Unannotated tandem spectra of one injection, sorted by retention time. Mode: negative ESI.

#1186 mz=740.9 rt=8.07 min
126.9 = 100

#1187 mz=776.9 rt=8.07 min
126.9 = 100

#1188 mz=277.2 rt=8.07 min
221.2 = 28
277.2 = 100

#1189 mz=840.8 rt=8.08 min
126.9 = 100

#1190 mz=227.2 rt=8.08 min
209.2 = 3
227.2 = 100

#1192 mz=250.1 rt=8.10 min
250.1 = 100

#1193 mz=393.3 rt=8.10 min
189.8 = 20
219.1 = 19
220.1 = 100
221.2 = 20
231.2 = 29
275.2 = 18

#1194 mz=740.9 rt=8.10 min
126.9 = 100
172.8 = 4

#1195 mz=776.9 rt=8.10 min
126.9 = 100

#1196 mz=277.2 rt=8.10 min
256.9 = 45
277.2 = 100

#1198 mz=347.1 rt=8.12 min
126.9 = 65
289.0 = 100
347.0 = 46
347.1 = 60

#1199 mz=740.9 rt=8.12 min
116.9 = 5
126.9 = 100
477.2 = 6

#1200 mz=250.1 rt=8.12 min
250.1 = 100

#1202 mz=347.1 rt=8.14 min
126.9 = 85
289.0 = 100
347.0 = 48

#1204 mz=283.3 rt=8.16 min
283.3 = 100

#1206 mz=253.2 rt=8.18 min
253.2 = 100

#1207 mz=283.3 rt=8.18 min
283.3 = 100

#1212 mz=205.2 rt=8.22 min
189.1 = 8
205.2 = 100

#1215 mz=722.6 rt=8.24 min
116.9 = 32
126.9 = 83
158.8 = 65
160.8 = 67
162.8 = 32
222.8 = 15
236.8 = 20
238.8 = 81
240.8 = 100
242.7 = 15
242.8 = 25
720.8 = 17

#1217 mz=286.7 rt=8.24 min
227.2 = 100
228.2 = 19

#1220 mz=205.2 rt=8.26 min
189.1 = 3
205.2 = 100

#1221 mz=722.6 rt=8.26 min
112.8 = 11
116.9 = 28
126.9 = 79
158.8 = 25
160.8 = 100
162.8 = 22
238.8 = 52
240.8 = 68
242.7 = 15
722.8 = 13

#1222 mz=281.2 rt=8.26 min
281.2 = 100

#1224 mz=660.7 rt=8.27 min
126.9 = 100
253.2 = 18

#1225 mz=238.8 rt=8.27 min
178.1 = 45
221.1 = 100

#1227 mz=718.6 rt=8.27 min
126.9 = 100
158.8 = 71
160.8 = 54
236.8 = 51
238.8 = 49
240.8 = 40
312.3 = 25
718.8 = 20

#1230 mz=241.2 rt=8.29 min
113.0 = 11
159.0 = 11
241.2 = 100

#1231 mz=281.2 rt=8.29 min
281.2 = 100

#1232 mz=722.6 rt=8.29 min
117.9 = 16
121.9 = 15
126.9 = 100
158.8 = 43
160.8 = 60
162.8 = 29
236.8 = 35
238.8 = 60
240.8 = 71
242.8 = 19
560.7 = 16

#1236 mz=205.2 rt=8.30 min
189.1 = 2
205.2 = 100

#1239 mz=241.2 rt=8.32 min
241.2 = 100

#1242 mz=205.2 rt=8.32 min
189.1 = 3
205.2 = 100

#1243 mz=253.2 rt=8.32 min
230.0 = 1
235.2 = 4
253.2 = 100

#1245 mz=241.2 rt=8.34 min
241.2 = 100

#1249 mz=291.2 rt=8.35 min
291.2 = 100

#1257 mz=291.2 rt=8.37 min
291.2 = 100

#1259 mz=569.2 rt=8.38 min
126.9 = 100
241.2 = 41
380.2 = 24
467.2 = 25

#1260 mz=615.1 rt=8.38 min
126.9 = 100

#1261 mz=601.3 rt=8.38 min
113.0 = 26
126.9 = 100

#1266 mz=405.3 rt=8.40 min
135.0 = 31
279.0 = 8
378.8 = 7
389.3 = 31
405.3 = 100

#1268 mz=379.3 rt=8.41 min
176.1 = 100

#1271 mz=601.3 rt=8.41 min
111.0 = 21
113.0 = 19
126.9 = 100

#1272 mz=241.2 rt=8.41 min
215.6 = 4
241.2 = 100

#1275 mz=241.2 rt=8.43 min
223.2 = 5
241.2 = 100

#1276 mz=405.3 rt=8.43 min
135.0 = 52
241.2 = 15
242.2 = 20
389.3 = 47
405.3 = 100

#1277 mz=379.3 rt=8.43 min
176.1 = 100
177.1 = 26

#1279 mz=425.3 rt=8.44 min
119.1 = 6
125.0 = 6
176.1 = 100
177.1 = 21

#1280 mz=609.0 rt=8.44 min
126.9 = 100
241.2 = 10
299.2 = 6
303.2 = 20

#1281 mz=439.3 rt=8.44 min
176.1 = 100
177.1 = 11

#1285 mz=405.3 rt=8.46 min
135.0 = 48
389.3 = 63
405.3 = 100
405.3 = 20

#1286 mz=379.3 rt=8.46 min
126.9 = 52
176.1 = 100

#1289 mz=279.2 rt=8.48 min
179.1 = 5
279.2 = 100

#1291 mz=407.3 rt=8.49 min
153.0 = 20
389.3 = 100
390.3 = 45
391.2 = 17
405.3 = 14
407.3 = 60

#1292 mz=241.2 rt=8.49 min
166.1 = 1
241.2 = 100

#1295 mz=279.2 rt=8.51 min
279.2 = 1
279.2 = 100

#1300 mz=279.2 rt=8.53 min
279.2 = 100

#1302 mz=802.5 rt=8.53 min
126.9 = 100
160.8 = 7
198.8 = 6
288.8 = 5
476.8 = 6
558.7 = 6
561.7 = 5
641.6 = 5

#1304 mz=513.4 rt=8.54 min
126.9 = 39
513.4 = 100

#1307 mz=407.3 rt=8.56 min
389.3 = 100
390.3 = 20
407.3 = 43

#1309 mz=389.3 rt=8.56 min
329.3 = 100

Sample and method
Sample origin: Asparagopsis taxiformis
Acquired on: Bruker timsTOF
Material: gametophyte thalli
Time: Spring
Sampling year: 2022
Run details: fractiontype: D'; month: 4; chromatography: Reversed phase; Phenomenex Kinetex C18 (50 x 2.1mm,1.7um)
Data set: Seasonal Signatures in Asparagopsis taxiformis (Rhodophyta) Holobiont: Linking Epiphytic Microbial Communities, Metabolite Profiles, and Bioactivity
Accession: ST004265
